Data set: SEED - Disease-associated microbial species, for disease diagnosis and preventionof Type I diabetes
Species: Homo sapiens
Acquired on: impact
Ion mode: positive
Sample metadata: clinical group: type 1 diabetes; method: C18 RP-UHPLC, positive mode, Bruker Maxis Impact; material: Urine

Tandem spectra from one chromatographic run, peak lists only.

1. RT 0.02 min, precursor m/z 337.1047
  84.961,0.18
  158.928,0.36
  176.937,0.24
  186.923,0.10
  194.948,0.13
  198.997,0.20
  204.932,0.10
  214.917,0.19
  222.943,0.15
  232.927,0.28
  233.966,0.26
  240.950,0.10
  250.938,0.47
  258.962,1.00
  276.973,0.21
  294.917,0.20
  312.930,0.10
  337.105,0.13

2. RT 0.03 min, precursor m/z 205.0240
  84.960,1.00
  98.987,0.70
  102.971,0.22
  104.959,0.04
  116.997,0.24
  120.954,0.04
  120.980,0.04
  135.008,0.16
  138.965,0.06
  140.982,0.03
  144.991,0.25
  153.020,0.11
  156.976,0.05
  163.002,0.20
  174.985,0.18
  181.013,0.06
  184.969,0.08

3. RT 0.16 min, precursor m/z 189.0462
  83.010,0.07
  84.960,0.07
  85.025,0.04
  101.020,0.73
  102.021,0.10
  111.015,0.09
  119.030,0.89
  120.010,0.04
  120.030,0.09
  121.027,0.05
  129.014,0.22
  137.041,1.00
  138.039,0.07
  139.037,0.08
  147.025,0.45
  162.975,0.08
  165.035,0.18
  166.991,0.06

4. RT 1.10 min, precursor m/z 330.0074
  72.082,0.06
  105.034,0.21
  110.057,0.05
  132.043,0.09
  149.060,1.00
  150.065,0.05
  178.015,0.05
  180.031,0.08
  187.107,0.06
  188.000,0.06
  196.027,0.06
  198.045,0.07
  206.010,0.08
  214.039,0.05
  224.022,0.22
  242.033,0.19
  286.938,0.07
  305.997,0.06

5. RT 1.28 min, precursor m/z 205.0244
  84.960,1.00
  98.987,0.48
  102.970,0.17
  116.997,0.28
  135.008,0.16
  138.964,0.05
  144.993,0.24
  153.019,0.09
  163.003,0.19
  168.148,0.05
  174.987,0.11
  178.050,0.04
  181.015,0.06

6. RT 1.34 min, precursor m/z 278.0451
  105.034,0.10
  162.021,0.11
  174.022,0.26
  180.033,0.13
  181.017,0.10
  192.033,0.66
  198.042,0.09
  199.025,0.08
  210.044,1.00
  211.049,0.10
  216.939,0.11
  228.054,0.66
  234.952,0.40
  236.024,0.17
  245.032,0.11
  252.961,0.09
  254.034,0.23
  272.045,0.08

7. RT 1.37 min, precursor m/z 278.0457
  84.961,0.07
  105.036,0.08
  162.024,0.10
  174.023,0.31
  180.034,0.16
  183.032,0.09
  192.034,0.74
  193.037,0.07
  198.044,0.13
  199.029,0.09
  210.044,1.00
  228.055,0.69
  234.952,0.40
  236.024,0.16
  245.032,0.11
  252.966,0.08
  254.035,0.30
  272.049,0.08

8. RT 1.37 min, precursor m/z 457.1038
  105.035,0.06
  174.024,0.09
  192.036,0.30
  210.044,0.56
  218.013,0.13
  228.055,0.58
  229.059,0.09
  236.023,0.39
  254.033,1.00
  255.038,0.12
  272.043,0.34
  273.051,0.07
  296.056,0.07
  327.105,0.14
  345.110,0.10
  397.072,0.09
  415.082,0.31
  416.085,0.06

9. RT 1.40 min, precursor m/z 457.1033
  174.023,0.12
  192.033,0.34
  193.038,0.05
  210.043,0.69
  218.013,0.22
  228.053,0.43
  229.058,0.05
  236.023,0.40
  254.033,1.00
  255.037,0.10
  272.043,0.28
  296.055,0.06
  327.101,0.23
  345.111,0.08
  371.094,0.05
  397.070,0.16
  415.080,0.24
  416.086,0.08

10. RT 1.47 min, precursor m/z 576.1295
  192.033,0.13
  210.044,0.28
  218.013,0.14
  224.028,0.06
  228.054,0.32
  236.023,0.45
  254.033,1.00
  255.037,0.11
  272.045,0.35
  327.101,0.23
  328.107,0.08
  345.113,0.20
  346.115,0.06
  371.089,0.11
  397.070,0.37
  398.072,0.10
  415.082,0.88
  416.085,0.22

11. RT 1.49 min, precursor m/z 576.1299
  105.034,0.06
  174.022,0.07
  192.033,0.16
  210.044,0.30
  218.013,0.13
  228.054,0.24
  236.023,0.32
  254.034,1.00
  255.037,0.11
  272.043,0.29
  327.103,0.19
  345.113,0.20
  371.093,0.09
  397.072,0.29
  398.071,0.05
  415.082,0.63
  416.086,0.19
  472.018,0.05

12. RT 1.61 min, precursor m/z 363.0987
  97.992,0.19
  105.034,0.13
  116.001,0.24
  134.013,0.18
  142.017,0.14
  160.028,0.16
  188.038,0.13
  192.033,0.10
  206.050,0.17
  210.041,0.15
  218.050,0.24
  224.059,0.21
  236.059,0.32
  259.076,0.57
  260.062,0.30
  277.087,1.00
  278.084,0.15
  281.072,0.15

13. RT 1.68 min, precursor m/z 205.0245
  84.960,1.00
  91.054,0.28
  98.987,0.51
  102.971,0.18
  116.997,0.42
  120.980,0.08
  124.006,0.09
  135.007,0.17
  142.018,0.21
  144.045,0.07
  144.993,0.30
  153.017,0.08
  156.974,0.07
  160.029,0.20
  162.057,0.13
  163.003,0.24
  174.982,0.12
  181.013,0.09

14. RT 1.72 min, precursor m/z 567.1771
  206.049,0.04
  210.042,0.03
  248.060,0.03
  259.075,0.39
  260.076,0.08
  277.086,1.00
  278.087,0.13
  287.102,0.04
  295.097,0.06
  303.067,0.07
  309.082,0.04
  312.073,0.06
  321.078,0.06
  344.127,0.15
  345.131,0.03
  479.197,0.07
  523.182,0.05
  567.176,0.12

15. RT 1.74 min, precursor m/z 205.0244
  84.961,1.00
  91.054,0.27
  92.058,0.05
  98.987,0.31
  102.971,0.23
  116.997,0.28
  124.008,0.17
  135.008,0.25
  142.016,0.23
  143.025,0.06
  144.991,0.18
  146.012,0.05
  147.058,0.05
  153.019,0.08
  160.028,0.23
  163.003,0.27
  174.984,0.21
  181.013,0.11

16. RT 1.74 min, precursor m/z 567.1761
  160.029,0.04
  206.049,0.03
  210.042,0.05
  259.075,0.36
  260.076,0.07
  277.086,1.00
  278.089,0.14
  287.101,0.03
  295.096,0.06
  303.070,0.08
  312.072,0.11
  321.072,0.05
  344.128,0.11
  345.129,0.05
  479.196,0.07
  523.188,0.05
  524.194,0.03
  567.178,0.10

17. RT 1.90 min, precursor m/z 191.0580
  67.982,0.08
  84.960,0.05
  91.054,1.00
  101.022,0.06
  107.049,0.06
  112.005,0.06
  121.990,0.10
  124.006,0.31
  129.035,0.06
  140.003,0.09
  142.017,0.56
  146.061,0.06
  158.011,0.14
  160.027,0.49
  162.056,0.08
  167.017,0.06
  176.020,0.07
  178.031,0.07

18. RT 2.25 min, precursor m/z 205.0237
  84.960,1.00
  98.987,0.38
  101.990,0.06
  102.970,0.19
  107.053,0.04
  116.997,0.42
  120.980,0.11
  130.065,0.13
  135.008,0.15
  144.991,0.21
  153.018,0.07
  157.074,0.09
  163.001,0.14
  174.983,0.19
  181.009,0.07
  184.967,0.04
  200.988,0.04

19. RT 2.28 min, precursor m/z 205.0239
  84.960,1.00
  98.987,0.46
  102.969,0.17
  116.997,0.30
  120.981,0.07
  130.065,0.16
  135.008,0.20
  138.964,0.05
  144.991,0.28
  153.019,0.08
  156.974,0.11
  157.073,0.07
  163.003,0.22
  174.984,0.15
  181.014,0.06
  184.968,0.08

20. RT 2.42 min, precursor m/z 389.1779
  120.081,0.02
  137.060,0.17
  145.029,0.03
  177.057,0.16
  188.069,0.02
  195.065,0.04
  215.126,0.04
  231.057,0.06
  257.056,0.03
  275.072,0.04
  289.071,0.02
  299.070,0.10
  300.075,0.04
  317.087,0.03
  327.075,0.03
  336.905,0.02
  336.945,0.03
  389.179,1.00

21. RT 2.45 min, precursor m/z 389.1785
  137.059,0.06
  141.015,0.03
  177.054,0.10
  179.070,0.03
  188.073,0.02
  211.063,0.02
  215.122,0.03
  227.052,0.02
  263.070,0.02
  275.069,0.03
  283.085,0.03
  286.931,0.04
  289.041,0.02
  299.073,0.08
  300.075,0.03
  317.086,0.02
  364.912,0.02
  389.179,1.00

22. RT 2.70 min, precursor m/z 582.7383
  70.067,0.03
  136.077,0.03
  268.133,0.02
  319.127,0.02
  361.986,0.03
  407.194,0.04
  497.705,0.02
  526.223,0.03
  526.728,0.03
  527.202,0.02
  527.705,0.02
  560.741,0.02
  568.738,0.04
  569.749,0.02
  573.737,0.02
  574.756,0.07
  575.257,0.05
  582.738,1.00

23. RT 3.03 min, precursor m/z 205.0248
  81.958,0.07
  84.961,1.00
  91.057,0.07
  98.987,0.55
  102.971,0.23
  116.996,0.26
  119.088,0.06
  135.008,0.21
  144.993,0.20
  147.080,0.06
  153.019,0.11
  156.974,0.05
  163.001,0.14
  174.984,0.18
  181.013,0.08

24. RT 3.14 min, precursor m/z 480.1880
  137.060,0.07
  161.059,0.03
  175.076,0.04
  197.081,0.09
  203.070,1.00
  204.073,0.15
  243.090,0.05
  261.102,0.13
  267.123,0.07
  303.112,0.03
  304.155,0.70
  305.158,0.15
  306.161,0.03
  307.117,0.04
  313.098,0.03
  331.109,0.08
  359.102,0.05
  480.187,0.05

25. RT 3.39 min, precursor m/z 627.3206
  274.144,0.20
  278.179,0.07
  285.100,0.04
  293.147,0.03
  343.111,0.03
  385.149,0.06
  408.134,0.03
  410.146,0.03
  450.178,0.13
  451.188,0.04
  453.248,0.03
  566.310,0.03
  569.330,0.04
  624.024,0.04
  627.321,1.00

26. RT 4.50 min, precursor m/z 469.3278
  126.969,0.06
  135.115,0.08
  144.980,0.09
  145.099,0.11
  161.130,0.10
  199.143,0.08
  245.153,0.07
  273.187,0.08
  293.146,0.13
  311.150,0.08
  327.148,0.10
  337.259,0.08
  355.262,1.00
  356.268,0.37
  371.216,0.08
  373.276,0.14
  431.273,0.10
  467.275,0.07

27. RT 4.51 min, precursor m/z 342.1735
  85.029,0.80
  98.975,0.05
  105.033,0.12
  119.088,0.06
  129.003,0.10
  144.104,0.08
  151.109,0.05
  155.092,0.05
  163.075,0.06
  181.068,1.00
  182.071,0.08
  199.079,0.77
  200.084,0.08
  283.104,0.23
  342.178,0.24

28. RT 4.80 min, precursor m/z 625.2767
  190.995,0.08
  205.013,0.09
  209.010,0.11
  233.008,0.22
  251.019,0.20
  275.020,0.10
  381.315,0.29
  399.324,0.14
  463.202,0.12
  481.211,0.10
  523.228,0.10
  540.012,0.08
  541.234,0.13
  565.243,0.16
  583.256,0.57
  584.256,0.23
  622.032,1.00
  623.036,0.19

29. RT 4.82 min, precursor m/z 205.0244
  84.961,1.00
  98.987,0.71
  102.970,0.16
  116.998,0.36
  120.979,0.05
  135.008,0.31
  144.992,0.48
  153.018,0.11
  163.003,0.20
  181.013,0.16

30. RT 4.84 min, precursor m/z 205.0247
  81.961,0.04
  84.960,1.00
  98.987,0.60
  102.970,0.19
  116.997,0.37
  120.982,0.04
  135.008,0.10
  144.993,0.27
  153.018,0.06
  163.003,0.17
  177.066,0.03
  181.013,0.08
  203.074,0.05
